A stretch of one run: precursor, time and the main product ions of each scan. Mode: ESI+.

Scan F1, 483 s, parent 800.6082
m/z,Relative intensity
86.0671,2
104.0798,11
124.9743,1
132.0782,3
184.0540,100
185.0575,10
186.0601,1
797.4679,3
797.6298,4
798.4681,1
798.5484,1
798.6393,5
800.6074,69

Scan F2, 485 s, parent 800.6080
m/z,Relative intensity
86.0685,2
104.0806,11
124.9765,1
132.0771,5
184.0540,100
185.0567,9
186.0585,2
797.4947,2
797.6260,3
798.5608,1
798.6430,5
800.6086,63

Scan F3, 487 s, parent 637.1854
m/z,Relative intensity
325.2060,19
338.1736,30
339.1831,26
496.1851,20
497.1913,33
525.1890,20
532.1627,100
533.1682,80
534.1710,49
535.1695,28
561.1671,39
563.1655,29
577.1616,20
637.1829,84

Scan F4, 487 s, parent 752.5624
m/z,Relative intensity
85.0709,7
104.0810,7
119.0593,10
131.0610,6
184.0534,31
203.1620,13
294.3014,8
307.2913,13
361.2637,100
362.2704,25
392.2873,26
393.2869,8
611.5400,10
750.6075,6

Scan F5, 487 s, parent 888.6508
m/z,Relative intensity
104.0800,34
184.0537,20
368.0386,8
482.3572,35
483.3575,10
502.4958,13
510.3922,29
520.5043,19
701.6096,20
702.6124,10
870.6476,9
871.6449,8
886.6312,8
888.6503,100

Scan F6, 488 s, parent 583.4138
m/z,Relative intensity
107.0585,53
119.0604,90
121.0755,63
143.0625,67
145.0788,77
157.0799,100
171.0960,75
173.1116,84
183.0975,83
185.1126,60
199.1304,67
209.1154,67
221.1156,58
275.1653,55

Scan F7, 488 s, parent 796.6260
m/z,Relative intensity
86.0670,1
104.0806,4
124.9745,2
132.0777,2
184.0542,100
185.0571,6
794.6131,2
796.6265,6

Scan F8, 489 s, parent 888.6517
m/z,Relative intensity
104.0800,48
184.0543,31
482.3506,19
483.3596,9
502.4994,10
510.3878,34
511.3941,9
520.5057,22
521.5093,11
701.6122,22
702.6092,10
870.6444,12
886.6208,8
888.6493,100

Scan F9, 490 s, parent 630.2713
m/z,Relative intensity
482.2049,30
483.2103,12
511.2332,100
512.2381,52
513.2327,24
539.2064,17
541.2215,28
553.1863,17
556.2317,47
557.2340,22
571.2531,19
615.2466,23
628.5142,67
630.2691,17

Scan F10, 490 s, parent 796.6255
m/z,Relative intensity
104.0797,5
124.9738,1
132.0778,2
184.0540,100
185.0562,6
186.0593,1
285.2068,2
333.2308,5
794.6146,1
796.6285,6

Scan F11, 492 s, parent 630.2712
m/z,Relative intensity
84.9993,9
95.0575,10
145.0776,9
161.1114,7
257.1721,7
325.2002,7
333.2358,20
511.2341,27
512.2352,10
556.2336,14
557.2358,7
627.4341,21
628.4371,14
628.5140,100

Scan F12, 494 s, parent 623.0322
m/z,Relative intensity
290.9146,5
331.9453,9
351.9512,7
353.9466,5
393.9629,20
413.9695,12
415.9660,11
455.9834,15
475.9887,18
477.9851,31
540.0027,86
541.0064,9
558.0142,29
623.0319,100

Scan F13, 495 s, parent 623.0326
m/z,Relative intensity
289.9308,5
331.9440,8
351.9496,7
393.9630,19
413.9720,13
415.9663,11
455.9820,16
457.9776,6
475.9892,17
477.9843,27
540.0037,86
541.0063,11
558.0144,25
623.0320,100

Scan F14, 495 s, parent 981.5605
m/z,Relative intensity
184.0555,4
339.1836,1
343.2028,2
399.2071,1
665.4064,1
679.3392,4
680.3467,1
705.3566,3
731.3636,2
763.5235,1
819.5059,1
978.6031,2
979.6133,2
981.5613,100

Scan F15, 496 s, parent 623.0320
m/z,Relative intensity
289.9316,7
331.9443,13
351.9526,8
393.9636,18
413.9719,14
415.9663,13
455.9825,21
457.9770,7
475.9891,21
477.9852,38
540.0038,96
541.0069,12
558.0153,32
623.0326,100

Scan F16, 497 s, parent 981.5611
m/z,Relative intensity
184.0512,2
261.1511,1
286.9732,1
341.2050,1
643.4279,1
653.3228,2
679.3405,2
680.3359,1
731.3692,5
732.3719,3
819.4974,1
820.5128,1
979.6431,1
981.5607,100

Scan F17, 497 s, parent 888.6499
m/z,Relative intensity
104.0797,41
184.0545,42
368.0394,8
482.3557,26
483.3596,9
510.3912,27
511.3997,9
520.5047,19
521.5095,7
701.6074,16
702.6165,14
870.6301,9
886.6318,7
888.6501,100

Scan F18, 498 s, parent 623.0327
m/z,Relative intensity
331.9438,10
351.9507,7
393.9653,16
395.9608,4
413.9703,10
415.9672,11
455.9840,15
457.9796,6
475.9895,15
477.9851,26
540.0038,72
541.0090,7
558.0160,24
623.0324,100

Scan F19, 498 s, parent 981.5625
m/z,Relative intensity
154.9933,3
184.0523,2
307.2136,3
357.1897,2
447.2718,2
679.3253,3
731.3730,4
732.3723,4
901.5485,3
918.5686,3
978.6460,6
979.5507,3
979.6187,5
981.5602,100

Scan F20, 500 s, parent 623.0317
m/z,Relative intensity
289.9291,5
331.9440,7
351.9486,5
393.9657,19
413.9686,8
415.9672,9
455.9833,15
457.9803,5
475.9898,16
477.9843,28
540.0036,84
541.0060,7
558.0138,28
623.0325,100

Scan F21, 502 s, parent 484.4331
m/z,Relative intensity
84.9994,48
86.0026,3
125.1075,2
137.0733,2
144.0805,8
145.0850,3
151.1294,2
184.0541,3
270.2317,2
323.3214,4
377.2978,3
425.3560,12
426.3596,5
484.4319,100

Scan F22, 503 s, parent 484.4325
m/z,Relative intensity
84.9988,60
86.0030,2
86.0679,2
95.0555,2
109.0770,3
144.0786,9
145.0810,2
184.0535,3
185.1146,2
323.3224,4
325.1988,3
425.3576,14
426.3586,8
484.4328,100

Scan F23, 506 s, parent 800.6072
m/z,Relative intensity
86.0663,2
104.0799,23
105.0821,2
124.9748,3
132.0780,9
178.0871,2
184.0542,95
185.0570,9
186.0591,1
453.3295,2
797.4701,1
797.6301,5
798.6365,4
800.6075,100

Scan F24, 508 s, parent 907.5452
m/z,Relative intensity
104.0803,2
132.0769,1
184.0542,1
207.9804,1
313.2598,1
347.0850,1
651.2996,3
659.3616,7
660.3672,2
745.4922,1
746.5010,1
904.7150,1
905.6481,1
907.5456,100

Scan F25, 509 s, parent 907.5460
m/z,Relative intensity
104.0799,3
132.0776,1
313.2657,1
390.0247,1
651.2980,3
652.3065,1
659.3623,8
660.3688,3
661.3730,1
745.4893,2
746.4876,1
851.5645,1
852.5615,1
907.5447,100

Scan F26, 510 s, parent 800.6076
m/z,Relative intensity
86.0667,1
104.0798,19
105.0836,2
132.0779,6
178.0895,2
184.0540,85
185.0571,10
186.0573,1
472.3604,1
544.3605,1
797.6314,4
798.5452,2
798.6370,4
800.6075,100

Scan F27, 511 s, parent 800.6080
m/z,Relative intensity
86.0673,2
104.0798,17
105.0831,1
124.9749,2
132.0779,9
178.0888,1
184.0540,80
185.0576,8
186.0595,1
361.2648,1
472.3614,1
797.6274,4
798.6369,3
800.6067,100

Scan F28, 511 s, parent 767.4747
m/z,Relative intensity
86.0672,2
124.9748,2
135.0924,1
146.9590,1
184.0540,100
185.0572,5
321.3048,2
333.2346,2
491.2594,10
492.2604,2
517.2751,8
518.2775,3
709.5178,2
767.4737,66

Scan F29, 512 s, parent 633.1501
m/z,Relative intensity
173.1104,4
177.0704,8
255.1243,5
287.2233,6
313.1712,5
321.1732,8
331.1787,11
337.1707,5
355.1774,22
357.0645,6
487.4679,6
630.4203,5
631.4354,8
633.1516,100

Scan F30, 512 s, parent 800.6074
m/z,Relative intensity
104.0801,22
105.0843,1
124.9748,2
132.0784,10
178.0881,2
184.0540,83
185.0569,9
186.0584,2
544.3578,1
797.5436,1
797.6288,4
798.5630,1
798.6403,4
800.6071,100

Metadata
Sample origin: Sarcophyton glaucum
MS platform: maXis
Extract: dichloromethane-methanol (1:1)
Method: C18 reverse phase, ESI positive, maXis
Latitude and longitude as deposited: 7.08 N, 134.26 E
Genotype: clade D
Material: soft coral tissue, dried
Title: Sarcophyton coral samples from Palau
